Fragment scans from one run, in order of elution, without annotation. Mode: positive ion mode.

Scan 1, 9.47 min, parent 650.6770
(264.2657 3)
(268.2984 2)
(279.2401 1)
(282.2812 2)
(282.3136 29)
(296.3327 1)
(300.3237 5)
(368.3859 9)
(370.3513 1)
(563.3988 3)
(570.4581 1)
(597.6125 1)
(632.6171 2)
(632.6635 29)
(633.6536 3)
(648.6188 1)
(650.6766 100)

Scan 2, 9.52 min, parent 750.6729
(88.1127 10)
(367.3338 9)
(451.3786 1)
(453.3926 1)
(477.3883 1)
(479.4083 1)
(493.4234 1)
(505.4216 1)
(549.4848 5)
(748.2650 1)
(750.6693 100)

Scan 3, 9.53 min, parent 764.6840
(102.1277 2)
(465.3912 7)
(467.4064 16)
(491.4052 5)
(493.4221 13)
(519.4375 14)
(521.4523 6)
(547.4681 22)
(549.4842 3)
(575.4998 6)
(579.5275 2)
(603.5314 1)
(747.6406 1)
(750.5524 6)
(750.6680 46)
(764.6735 100)

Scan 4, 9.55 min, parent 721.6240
(59.0618 12)
(239.2353 3)
(317.2056 4)
(369.3453 2)
(411.3442 9)
(439.3757 69)
(444.3700 3)
(467.4059 14)
(495.4384 21)
(523.4688 6)
(536.4344 10)
(551.5019 34)
(579.5323 6)
(685.5458 39)
(685.6297 5)
(712.5682 2)
(712.6402 100)
(721.6176 41)

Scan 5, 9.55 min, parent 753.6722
(59.0617 8)
(317.2022 5)
(369.3615 2)
(411.3479 8)
(439.3783 59)
(467.4079 12)
(495.4380 18)
(523.4620 4)
(523.4813 4)
(536.4297 8)
(536.4480 2)
(551.5011 35)
(579.5283 3)
(685.5498 40)
(685.6348 4)
(712.6383 100)
(712.7044 3)
(721.4733 7)
(721.6198 60)
(753.6724 16)

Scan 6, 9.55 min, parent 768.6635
(121.1002 2)
(135.1175 2)
(151.0740 7)
(184.0712 5)
(191.1045 3)
(205.1225 2)
(411.3445 8)
(439.3750 55)
(467.4081 11)
(495.4337 9)
(495.4509 5)
(523.4667 7)
(536.4395 12)
(551.4998 34)
(685.5497 32)
(685.6216 6)
(712.6395 100)
(721.4790 5)
(721.5123 3)
(721.6163 59)
(751.6464 4)
(753.5123 5)
(753.5857 7)
(753.6686 22)
(753.7237 2)
(768.6562 39)

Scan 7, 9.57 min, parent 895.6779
(517.4241 1)
(519.4377 1)
(521.4532 1)
(597.4832 1)
(617.4537 1)
(782.5632 2)
(797.6603 2)
(814.6885 16)
(819.6444 34)
(892.8365 1)
(895.6833 100)

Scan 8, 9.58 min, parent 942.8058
(577.5151 6)
(596.4758 4)
(597.4755 4)
(603.5294 3)
(605.5431 7)
(621.4810 4)
(622.4859 6)
(623.4913 8)
(625.5172 6)
(647.4959 2)
(651.5302 4)
(814.6871 3)
(819.6412 6)
(895.6756 100)
(907.7645 47)
(925.7195 4)
(931.6764 10)
(931.7946 93)

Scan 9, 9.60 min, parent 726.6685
(88.1128 7)
(271.2274 6)
(301.1387 3)
(327.2862 3)
(369.3490 53)
(383.3286 23)
(393.2805 5)
(393.2953 2)
(413.2621 51)
(439.3756 11)
(453.3919 9)
(467.4125 5)
(478.3567 2)
(478.3844 64)
(481.4274 6)
(509.4562 5)
(537.4789 5)
(565.5062 3)
(565.5223 5)
(579.5298 100)
(591.3566 2)
(639.5618 4)
(656.5930 11)
(694.5314 13)
(694.5651 3)
(694.6167 3)
(694.7198 4)
(726.6620 41)

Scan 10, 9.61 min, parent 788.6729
(184.0720 44)
(185.0744 2)
(369.3456 3)
(413.2643 3)
(439.3756 12)
(465.3908 8)
(467.4059 7)
(478.3864 5)
(493.4243 5)
(495.4304 3)
(521.4537 11)
(523.4676 2)
(549.4808 4)
(577.5168 6)
(579.5290 11)
(694.5319 3)
(726.6595 9)
(738.6542 39)
(784.5797 100)
(788.6657 71)

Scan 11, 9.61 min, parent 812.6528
(184.0721 39)
(185.0735 3)
(197.0783 3)
(439.3777 5)
(465.3926 3)
(467.4057 5)
(478.3876 2)
(493.4192 3)
(495.4356 2)
(515.4039 3)
(521.4540 6)
(523.4719 2)
(549.4815 3)
(577.5189 6)
(579.5318 8)
(601.5134 2)
(726.6572 5)
(738.6568 19)
(784.5772 53)
(788.6371 100)

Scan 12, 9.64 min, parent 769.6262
(184.0723 36)
(391.2800 4)
(492.4022 3)
(758.5639 100)
(769.6248 29)

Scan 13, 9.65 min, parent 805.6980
(184.0720 29)
(758.5628 41)
(769.6240 21)
(786.5942 100)
(805.6910 10)

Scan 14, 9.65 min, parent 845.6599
(184.0716 4)
(758.5654 20)
(769.6268 9)
(786.5945 39)
(805.5538 2)
(805.6945 6)
(845.6588 100)

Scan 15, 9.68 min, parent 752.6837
(88.1131 28)
(121.1014 2)
(123.1138 2)
(149.0225 50)
(159.0265 5)
(167.0298 1)
(177.0043 5)
(177.0424 14)
(183.0399 2)
(191.0688 6)
(195.0159 22)
(195.0529 14)
(209.0795 2)
(219.0550 15)
(219.0869 8)
(219.1028 2)
(237.0647 10)
(237.1034 9)
(251.0853 2)
(279.0925 35)
(439.3816 2)
(453.3916 12)
(467.4016 7)
(479.3965 2)
(479.4147 8)
(481.4097 2)
(493.4220 8)
(507.4367 7)
(535.4728 8)
(549.4770 3)
(563.5018 7)
(577.4995 6)
(752.6765 100)

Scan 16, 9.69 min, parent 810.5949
(184.0717 8)
(491.4100 2)
(493.4225 7)
(495.4370 8)
(517.4211 6)
(519.4378 4)
(545.4538 6)
(547.4750 2)
(573.4852 10)
(575.4965 4)
(601.5185 2)
(760.5730 2)
(773.6549 2)
(790.6840 45)
(795.6428 100)
(810.5954 36)

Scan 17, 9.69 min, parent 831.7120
(59.0629 9)
(184.0721 17)
(491.4034 2)
(493.4223 7)
(495.4377 7)
(517.4241 7)
(519.4387 3)
(545.4537 3)
(573.4860 7)
(575.4984 4)
(760.5742 2)
(773.6564 3)
(790.6851 38)
(795.6404 100)
(810.5942 63)
(831.7089 47)

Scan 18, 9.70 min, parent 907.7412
(59.0627 4)
(261.2199 4)
(335.2549 2)
(337.2722 4)
(595.4681 51)
(597.4837 100)
(599.4988 14)
(857.6959 3)
(875.7049 26)
(892.7322 62)
(907.7425 36)

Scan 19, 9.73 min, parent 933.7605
(59.0630 8)
(821.6536 12)
(897.6884 100)
(920.7595 68)
(933.7592 74)

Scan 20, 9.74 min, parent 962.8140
(88.1134 13)
(597.4843 34)
(605.5441 2)
(621.4801 5)
(623.4969 3)
(645.4863 8)
(647.5014 10)
(651.5300 4)
(897.6672 2)
(907.7596 2)
(925.7226 7)
(942.7474 100)
(957.7982 34)
(962.8079 59)

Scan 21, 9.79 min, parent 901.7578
(59.0619 3)
(102.1280 8)
(184.0728 5)
(559.4672 2)
(588.4962 3)
(596.7714 5)
(597.4839 5)
(597.7739 6)
(598.4825 3)
(599.4938 6)
(601.5175 3)
(613.8914 4)
(619.4703 2)
(620.4695 4)
(622.4786 3)
(758.5626 10)
(813.6269 4)
(813.6719 6)
(814.6071 4)
(837.6961 3)
(841.5977 4)
(842.7050 6)
(854.7131 33)
(854.9579 3)
(857.7224 88)
(859.5962 3)
(859.6732 100)
(859.7324 27)
(883.6899 5)
(897.7889 3)
(899.7087 3)

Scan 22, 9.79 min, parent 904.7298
(184.0728 3)
(559.4681 13)
(585.4847 2)
(609.4832 2)
(647.4997 3)
(758.5625 2)
(822.6592 2)
(854.7131 4)
(857.7216 10)
(859.6731 12)
(859.7330 4)
(887.7070 3)
(900.7040 57)
(900.7867 8)
(901.2166 1)
(901.7141 74)
(902.2335 3)
(904.7294 100)

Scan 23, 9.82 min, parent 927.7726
(59.0622 3)
(102.1272 10)
(337.2723 4)
(573.4829 4)
(597.4827 42)
(599.4977 34)
(619.5231 2)
(621.4835 22)
(623.4986 15)
(647.5034 2)
(901.7234 16)
(918.7471 100)
(927.7675 62)

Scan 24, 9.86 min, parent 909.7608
(59.0627 5)
(261.2205 3)
(263.2365 3)
(337.2728 2)
(595.4689 3)
(597.4844 100)
(599.4999 64)
(859.7127 3)
(877.7219 19)
(894.7492 13)
(909.7596 40)

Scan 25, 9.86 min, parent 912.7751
(88.1128 6)
(577.5177 1)
(595.4727 1)
(597.4838 27)
(599.4991 20)
(601.5163 45)
(603.5319 15)
(613.4781 2)
(615.4958 2)
(625.5161 2)
(859.7131 1)
(877.7200 8)
(894.7463 6)
(895.7300 12)
(909.7585 38)
(912.7684 100)

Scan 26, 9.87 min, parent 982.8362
(900.7049 5)
(912.7667 6)
(923.7052 100)
(959.7740 25)
(982.8320 13)

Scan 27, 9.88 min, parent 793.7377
(263.2359 3)
(493.4232 13)
(494.4261 25)
(495.4386 57)
(496.4417 100)
(519.4384 34)
(520.4420 68)
(521.4533 13)
(522.4567 25)
(547.4688 29)
(548.4727 71)
(549.4828 4)
(550.4871 9)
(575.4995 28)
(576.5038 88)
(578.5188 4)
(604.5312 4)
(776.6772 5)
(791.1591 3)

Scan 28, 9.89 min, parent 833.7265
(59.0628 6)
(263.2348 3)
(519.4371 51)
(521.4525 100)
(523.4678 3)
(545.4501 15)
(547.4673 56)
(573.4828 49)
(575.4976 18)
(601.5142 49)
(801.6899 8)
(818.7157 69)
(833.7257 34)

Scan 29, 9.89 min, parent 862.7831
(88.1134 30)
(184.0717 1)
(263.2350 1)
(339.2874 1)
(519.4399 16)
(521.4532 31)
(523.4649 1)
(545.4512 4)
(547.4666 22)
(549.4836 5)
(551.4998 5)
(573.4840 17)
(575.4984 23)
(576.5033 1)
(577.5109 6)
(589.4764 1)
(601.5143 18)
(603.5296 4)
(801.6934 3)
(818.7191 30)
(833.5817 2)
(833.7277 30)
(845.7103 3)
(862.7737 100)

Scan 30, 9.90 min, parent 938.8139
(88.1133 23)
(603.5284 2)
(627.5318 4)
(899.7045 45)
(921.7501 2)
(922.7774 49)
(935.7740 84)
(938.8064 100)

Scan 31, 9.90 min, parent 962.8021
(88.1130 3)
(601.5109 2)
(603.5297 4)
(625.5178 3)
(627.5316 7)
(651.5319 2)
(899.7026 29)
(921.7509 3)
(922.7732 32)
(935.7721 58)
(938.6260 2)
(938.8049 100)
(962.7899 22)

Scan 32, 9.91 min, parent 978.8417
(102.1282 8)
(337.2715 2)
(623.4987 18)
(647.4974 13)
(649.5133 6)
(671.4983 3)
(938.7982 3)
(951.7347 4)
(964.8254 9)
(968.7623 100)
(978.8380 19)

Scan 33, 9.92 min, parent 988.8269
(88.1131 9)
(623.4972 14)
(647.4974 11)
(649.5157 4)
(671.4932 2)
(935.7656 2)
(938.8035 2)
(951.7394 4)
(964.8203 10)
(968.7629 100)
(978.8380 35)
(988.8226 63)

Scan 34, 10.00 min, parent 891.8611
(313.2725 3)
(337.2720 2)
(521.4533 4)
(523.4669 7)
(547.4684 16)
(549.4838 14)
(569.4520 5)
(571.4692 15)
(573.4833 20)
(575.4990 18)
(578.5179 4)
(579.5223 6)
(580.5262 5)
(595.4673 16)
(597.4839 12)
(599.4996 5)
(601.5146 7)
(623.5006 6)
(833.6970 2)
(851.7052 17)
(868.7325 100)
(874.7388 2)
(891.8727 2)

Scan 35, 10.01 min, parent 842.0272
(184.0733 3)
(507.4369 14)
(509.4518 33)
(519.4362 3)
(521.4537 9)
(533.4537 9)
(535.4689 11)
(547.4688 24)
(549.4808 4)
(561.4845 23)
(563.5013 4)
(575.4990 6)
(589.5124 7)
(806.5640 10)
(806.7161 100)

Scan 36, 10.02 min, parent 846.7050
(261.2187 4)
(262.2228 4)
(507.4375 4)
(509.4525 13)
(521.4512 4)
(535.4665 4)
(545.4518 7)
(546.4557 20)
(547.4660 58)
(548.4727 77)
(549.4773 100)
(550.4879 46)
(551.4915 46)
(561.4821 10)
(571.4683 7)
(572.4711 23)
(573.4780 41)
(574.4872 32)
(575.4920 47)
(576.5032 10)
(577.5056 10)
(599.4996 12)
(600.5029 50)
(601.5075 70)
(602.5170 6)
(603.5220 10)
(806.5626 5)
(806.7173 55)
(811.7013 11)
(829.7141 80)
(844.0233 7)

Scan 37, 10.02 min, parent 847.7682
(261.2199 4)
(262.2224 4)
(263.2315 4)
(264.2384 3)
(545.4498 4)
(546.4538 20)
(547.4636 47)
(548.4712 83)
(549.4771 100)
(550.4839 67)
(551.4917 53)
(552.4940 13)
(571.4705 6)
(572.4682 23)
(573.4760 40)
(574.4843 39)
(575.4906 46)
(576.4971 22)
(577.5067 10)
(578.5123 4)
(599.4978 9)
(600.5020 44)
(601.5063 71)
(602.5121 28)
(603.5208 8)
(760.5746 6)
(811.7007 7)
(812.7091 4)
(829.7124 33)
(830.7163 30)
(845.0161 3)

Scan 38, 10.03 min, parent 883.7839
(197.0793 11)
(198.0834 5)
(299.2531 5)
(337.2721 6)
(559.4653 4)
(561.4818 46)
(562.4876 14)
(563.4966 9)
(571.4678 13)
(573.4827 100)
(575.4973 29)
(583.4705 12)
(585.4830 48)
(586.4846 16)
(587.4986 42)
(588.5020 15)
(589.5128 15)
(590.5162 5)
(595.4675 9)
(597.4818 52)
(598.4850 11)
(599.4963 67)
(600.5042 7)
(601.5145 15)
(611.4971 6)
(623.4996 14)
(624.4993 6)
(625.5129 5)
(782.5555 4)
(835.6971 5)
(847.7079 7)
(853.7186 15)
(864.8097 18)
(865.7194 53)
(865.8074 12)
(866.7205 31)

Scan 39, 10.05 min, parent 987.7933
(573.4832 3)
(575.4960 5)
(599.4991 19)
(601.5126 14)
(602.5138 2)
(621.4849 5)
(623.4996 13)
(625.5122 5)
(647.5003 2)
(649.5121 2)
(903.7375 10)
(920.7633 24)
(928.7361 20)
(928.8204 34)
(949.7191 100)
(949.7888 63)

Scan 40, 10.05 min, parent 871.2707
(243.2089 2)
(261.2195 9)
(262.2230 3)
(263.2351 4)
(313.2714 3)
(317.2457 3)
(337.2712 4)
(571.4673 16)
(572.4712 14)
(573.4814 100)
(574.4850 67)
(575.4966 83)
(576.5005 57)
(577.5135 2)
(578.5155 2)
(597.4822 75)
(598.4861 56)
(599.4979 46)
(600.5011 38)
(601.5139 6)
(602.5170 6)
(835.7090 4)
(836.7141 10)
(853.7213 29)
(854.7228 72)
(868.9524 4)

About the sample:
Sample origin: Homo sapiens
Material: plasma
Study: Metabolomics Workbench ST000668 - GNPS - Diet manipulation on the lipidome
